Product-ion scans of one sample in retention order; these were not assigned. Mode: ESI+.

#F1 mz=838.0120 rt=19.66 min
strong (>30%): 173.079
medium (5-30%): 685.474 175.129 174.080 577.141 797.553 185.998 547.468 771.462 94.932 171.148 173.019 268.264 349.240 739.683 795.284 409.179 574.458 824.069 172.102 292.161 235.126 594.018 677.493 422.365 569.455 172.925 664.515 217.096 319.175 414.234 819.716 835.067

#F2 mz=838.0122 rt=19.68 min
strong (>30%): 173.080
medium (5-30%): 732.444 685.472 171.158 480.100 421.235 667.473 173.905 223.104 525.300 435.291 525.984 583.651 217.110 425.233 738.067 560.527 648.836 701.913 795.386 835.720 301.116 433.355 414.287 416.250 817.690 826.693 77.014 151.034 174.084 251.124 638.402 405.333 455.315 495.423 733.438

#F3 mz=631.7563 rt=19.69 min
strong (>30%): 629.541 561.488 377.257 629.444 598.887 389.175 618.257 173.074 239.091 182.143 628.321 329.167 595.066 503.293 628.915 263.169 443.659 217.108 526.532 237.117 263.040 628.547 250.192 565.035 439.348 629.496 617.591

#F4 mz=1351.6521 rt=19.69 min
strong (>30%): 663.491 710.473 664.496 711.478
medium (5-30%): 548.470 665.496 547.469 667.431 350.204 521.462 1347.956 548.275 164.013 685.496 718.439 115.028 421.250 464.215 1332.304 663.131 663.746 666.435 685.453 706.437 1347.900 382.209 689.484 712.445 712.498 1348.887 522.456 662.464 688.464 523.461 707.447 732.442

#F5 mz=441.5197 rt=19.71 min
strong (>30%): 315.160 439.321 187.074 438.416 439.361 197.808 225.089 237.141 227.116 95.084 348.151 378.119 270.237 196.980 329.676 438.298 421.393 166.900 269.334 156.139 382.263 178.073 196.052 220.987 239.100 161.131 386.320 171.124 251.102 346.186 355.069 377.760 293.200 421.356 371.159 439.414

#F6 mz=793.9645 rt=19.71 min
strong (>30%): 732.458 685.509 733.458 452.293 707.453 790.420
medium (5-30%): 434.358 442.315 136.113 534.341 234.833 359.262 655.472 651.621 463.375 706.443 742.544 781.836 224.977 287.197 478.405 656.466 261.136 479.245 493.397 598.439 663.192 695.254 791.727 213.087 754.586 792.403 686.473 790.591 146.116 217.096

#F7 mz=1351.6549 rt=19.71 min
strong (>30%): 663.492 710.472 664.498
medium (5-30%): 547.475 711.478 667.432 569.465 522.455 548.470 521.451 1347.959 1348.955 1346.927 458.011 706.442 716.527 732.485 1273.952 120.969 299.248 661.320 708.322 331.257 581.077 662.472 164.010 669.440 655.406 686.468 713.489 1271.319 413.692 708.471 576.501 665.054 510.836

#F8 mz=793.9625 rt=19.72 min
strong (>30%): 732.458 733.465 136.112 185.995 243.943 298.226
medium (5-30%): 157.120 262.195 441.236 441.286 249.145 236.150 543.441 217.114 442.252 789.633 316.327 377.253 791.001 121.092 305.865 348.289 549.478 732.337 791.422 146.125 171.148 231.164 321.337 624.785 760.096 645.470 655.463 734.426 770.936 643.485

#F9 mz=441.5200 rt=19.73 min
strong (>30%): 307.168 225.089 439.238 317.188 225.010 238.101 421.362 257.231 142.086 439.306 133.104 408.283 290.165 264.119 439.372 162.133 213.165 438.389 280.995 360.882 386.449 438.427 185.060 109.103 173.080 188.107 226.092 333.175 294.165 343.209 438.515 227.103 167.139 403.288 145.098 211.117

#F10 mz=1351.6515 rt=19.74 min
strong (>30%): 663.495 710.475 664.497
medium (5-30%): 685.467 711.473 547.478 733.458 1349.993 665.502 686.475 712.476 689.500 521.453 706.427 575.522 164.006 663.193 1347.974 844.322 452.294 550.480 522.464 668.020 363.666 532.636 708.984 120.974 667.511 668.461 724.422 624.273 997.869 570.440 667.429 697.486 387.815

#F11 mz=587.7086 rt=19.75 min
strong (>30%): 173.079 584.371 585.535 130.161
medium (5-30%): 585.380 174.085 585.885 217.109 347.102 584.881 171.148 356.285 483.284 188.804 541.411 580.494 585.445 221.191 233.981 556.752 235.160 345.133 172.154 585.485

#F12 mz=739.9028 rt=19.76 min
strong (>30%): 497.311 483.292 484.291 737.509 498.316 341.027 173.082 693.484 226.949 267.096 671.000 686.480 359.251 145.045 399.311 614.538 203.058 239.095 488.407 645.496 197.070 311.315 511.308 538.277 637.448 219.110 581.520 299.260 344.021 461.318 507.127 680.331 300.075 737.582 135.118 265.146

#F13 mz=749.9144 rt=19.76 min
strong (>30%): 655.476 685.479 656.468 686.469 711.373 709.385 706.624 268.050 349.036 443.249 235.927 637.478 237.114 217.105 330.208 601.399 618.555 254.955 373.182 608.108 282.241 703.945 746.454 225.190 261.124 330.175 382.264 526.862 281.263 503.285 656.539 732.645 146.118 347.280 541.435 549.414

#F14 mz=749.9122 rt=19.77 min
strong (>30%): 685.482 541.446 655.469 709.387 294.944 137.093 185.133 329.185 653.580 215.143 441.299 747.585 333.165 622.788 280.009 101.040 261.133 335.242 371.168 146.121 295.214 710.384 711.393 395.222 413.238 414.421 586.338 663.773 707.457 251.156 486.307 591.490 159.139 284.163 745.531 173.090

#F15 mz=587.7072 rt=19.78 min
strong (>30%): 173.081 553.315 286.823 530.384
medium (5-30%): 319.353 330.262 584.908 502.839 397.242 436.314 585.310 531.086 585.421 421.148 307.151 461.130 146.116 517.413 527.241 532.210 585.572 273.103 549.824 427.251 428.378 552.291 571.477 530.467 585.516

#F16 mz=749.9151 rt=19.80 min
strong (>30%): 685.471 655.464 217.103 707.470 443.261 371.202 540.435 731.923 228.209 686.476 74.049 455.316 413.239 689.653 656.482 480.462 585.451 670.417 745.839 359.270 427.246 746.954 314.137 371.233 633.900 173.085 271.993 349.251 383.225 623.453 261.123 408.202 683.439 685.549 243.943 747.543

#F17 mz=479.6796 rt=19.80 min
strong (>30%): 461.430 321.329 441.299 421.362 462.427 322.328 225.141
medium (5-30%): 51.054 256.263 354.035 464.445 476.028 477.316 450.682 463.371 237.117 476.336 181.081 185.794 133.069 422.362 149.026 186.843 405.357 173.127 283.148 393.281 419.748 97.050 423.380 463.427 442.298

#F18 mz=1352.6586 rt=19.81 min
strong (>30%): 663.492 664.495 710.472
medium (5-30%): 547.470 711.472 665.512 548.464 686.477 667.438 732.457 641.521 685.481 764.524 1349.938 1348.964 655.453 1222.551 1148.694 562.470 907.465 707.459 712.477 925.555 835.591 547.074 685.556 756.569 294.243 676.479 569.446 668.553 642.405 681.857 713.492 733.501 1350.980

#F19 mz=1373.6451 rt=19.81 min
strong (>30%): 547.473 732.451 663.488
medium (5-30%): 733.458 664.494 685.473 734.456 684.459 710.476 266.248 611.438 686.468 711.484 164.010 145.904 690.526 359.058 549.479 641.508 173.074 547.386 945.719 1107.772 569.450 675.481 522.458 640.470 1091.257 225.963 478.240 688.479 735.475 187.131 593.567 681.462 685.400

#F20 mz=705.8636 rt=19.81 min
strong (>30%): 547.475 164.009 569.451 703.464 413.201
medium (5-30%): 287.196 120.966 431.214 264.019 109.101 333.241 393.206 452.259 635.439 675.605 146.101 89.108 135.120 321.334 492.200 640.389 223.196 109.861 387.207 189.003 309.229 312.260 568.854 223.217 276.157 518.386 547.344 171.145 237.991 688.498 245.194

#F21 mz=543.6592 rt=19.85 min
strong (>30%): 304.914 540.352 230.119 540.868 540.852 489.397 541.310 541.374 472.834 494.167 252.878 471.329 337.139 357.229 265.959 302.921 527.437 529.591 541.847 471.403 441.295 527.350 541.436

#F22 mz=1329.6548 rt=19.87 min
strong (>30%): 547.473 688.491 685.472 663.497 548.476 689.499
medium (5-30%): 710.491 522.454 1325.978 486.057 549.485 739.539 686.490 547.252 687.489 688.180 226.958 675.265 656.478 690.499 1326.992 238.225 388.286 667.413 969.315 1327.948 545.113 550.482 667.557 1069.232 301.213 371.886 465.267 702.847 706.429 137.128

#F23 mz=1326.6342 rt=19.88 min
strong (>30%): 547.472 685.475 548.472
medium (5-30%): 688.491 663.491 686.478 689.485 521.467 524.016 664.489 733.458 690.494 548.551 684.458 540.310 645.496 765.670 532.453 452.280 734.904 621.622 665.495 544.444 1071.003 135.113 522.472 668.518 379.929 492.342 641.408 817.436 947.472 1301.301 549.487 805.515 985.239

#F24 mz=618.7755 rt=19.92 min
strong (>30%): 615.515 226.950 541.684 174.084 217.108 616.448 125.023 448.265 597.204 101.062 232.974 573.324 616.148 584.373 617.139 615.459 602.150

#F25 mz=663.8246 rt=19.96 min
strong (>30%): 521.458 661.488 421.269 522.461
medium (5-30%): 576.462 577.465 334.236 523.464 645.478 422.273 403.248 646.494 435.280 601.493 578.469 128.033 268.259 643.517 558.448
weak (<5%): 530.455 91.923 352.238 661.271 575.404 611.843 335.242

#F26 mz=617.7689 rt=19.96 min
strong (>30%): 226.952 434.916 469.006 167.985 496.439 151.123 561.853 592.348 163.965 306.897 545.485 224.972 263.244 550.959 601.590 615.509 80.911 481.371 478.232 574.512 532.444 605.138 118.128 179.081 286.894 396.152 453.933 492.303 561.462 614.424 615.442 615.566

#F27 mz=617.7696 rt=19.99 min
strong (>30%): 217.108 226.944 584.417 265.966 282.117 185.990 614.360 413.211 451.109 614.444 164.153 430.906 524.594 559.501 616.151 552.716 615.080 287.190 450.927 167.984 574.263 471.973 615.203 584.363
medium (5-30%): 615.448

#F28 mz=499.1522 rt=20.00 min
strong (>30%): 226.951 362.928 158.964 456.311
medium (5-30%): 430.915 294.938 455.316 125.088 497.328 141.002 159.964 227.964 201.946 258.110 496.329 474.336 497.256 328.990 294.964 431.919 496.487 320.877 345.251 364.304 493.777 162.934 228.098 295.970 476.975 496.381

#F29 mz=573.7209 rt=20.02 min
strong (>30%): 226.949 499.381 567.411 310.248 507.148 247.088 235.141 301.969 149.897 291.077 368.912 570.387 158.962 571.447 423.945 442.883 532.998 441.310 569.850 572.122 371.169

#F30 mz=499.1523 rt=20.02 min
strong (>30%): 226.950
medium (5-30%): 362.927 158.963 294.936 430.916 455.311 456.320 425.872 441.795 294.970 302.921 331.945 151.085 441.298 228.959 361.963 461.026 497.502 301.212 301.247 496.318 409.308 227.950 496.398 371.159 283.120

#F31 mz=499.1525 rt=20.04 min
strong (>30%): 226.950 362.926
medium (5-30%): 158.964 430.913 227.953 495.342 496.825 430.343 455.329 105.899 442.305 294.946 496.339 429.275 497.128 145.100
weak (<5%): 430.232 371.167 456.307 497.324 457.321

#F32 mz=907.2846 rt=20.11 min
strong (>30%): 226.951
medium (5-30%): 430.915 702.863 362.926 634.874 566.895 770.856 498.905 733.459 294.940 732.449 363.931 158.967 226.816 478.230 227.110 707.438 485.279 636.888 566.151 597.300 706.445 173.082 216.932 228.953 55.076 709.437 259.851 187.207 432.928 687.912 772.903 903.494 311.258 635.882 639.241

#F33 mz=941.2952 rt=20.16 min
strong (>30%): 226.951 362.926 430.916 702.852 733.458
medium (5-30%): 498.901 566.888 158.964 441.300 634.877 431.915 770.848 801.432 294.938 906.822 937.428 732.450 941.308 870.756 219.227 556.914 838.848 157.115 378.901 500.903 703.860 839.405 872.829 628.589 706.449 770.940 774.435 805.331 258.918 476.404 840.860

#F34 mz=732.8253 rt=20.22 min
strong (>30%): 413.208 435.184 167.981 414.192 689.415 168.978 185.989 299.200 158.965 300.194 362.926 637.771 639.843 269.235 168.099 260.900 226.956 478.237
medium (5-30%): 124.936 590.060 697.090 310.903 400.187 597.007 599.406 683.440 690.459 186.986 465.217 535.347 686.757 712.371 427.230 430.911 456.253 479.235

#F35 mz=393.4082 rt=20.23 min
strong (>30%): 211.058 237.219 391.270 127.114 181.048 197.951 391.691 188.904 215.955 219.213 279.968 362.204 170.915 246.103 260.897 121.105 167.139 177.044 272.011 153.026 227.953 269.994 159.960 293.974 142.038 183.040 154.024 186.934 199.941 306.986 185.011 281.989 308.885 355.116 311.154 336.257

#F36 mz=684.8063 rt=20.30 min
strong (>30%): 547.473 548.474
medium (5-30%): 237.221 123.121 135.120 434.256 538.763 153.134 137.134 457.374 149.134 166.884 599.669 95.093 413.140 124.119 511.102 111.117 121.102 205.199 120.003 163.150 219.210 363.239 475.396 239.918
weak (<5%): 138.140 238.229 547.311 578.191 239.225 266.249 311.261 127.111 280.265 177.163

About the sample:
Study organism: Microbial and fungal isolates from lichen
Mass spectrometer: maXis
Study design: Microbial isolates (bacteria, fungi, cyanobacteria) were cultured from a Peltigera hymenina lichen on different agar media and extracted for LC-MS/MS. The data were co-networked with lichen scrape spectra to assign molecules to producer microbes.
Material: agar culture extract
Study: Lichen isolates
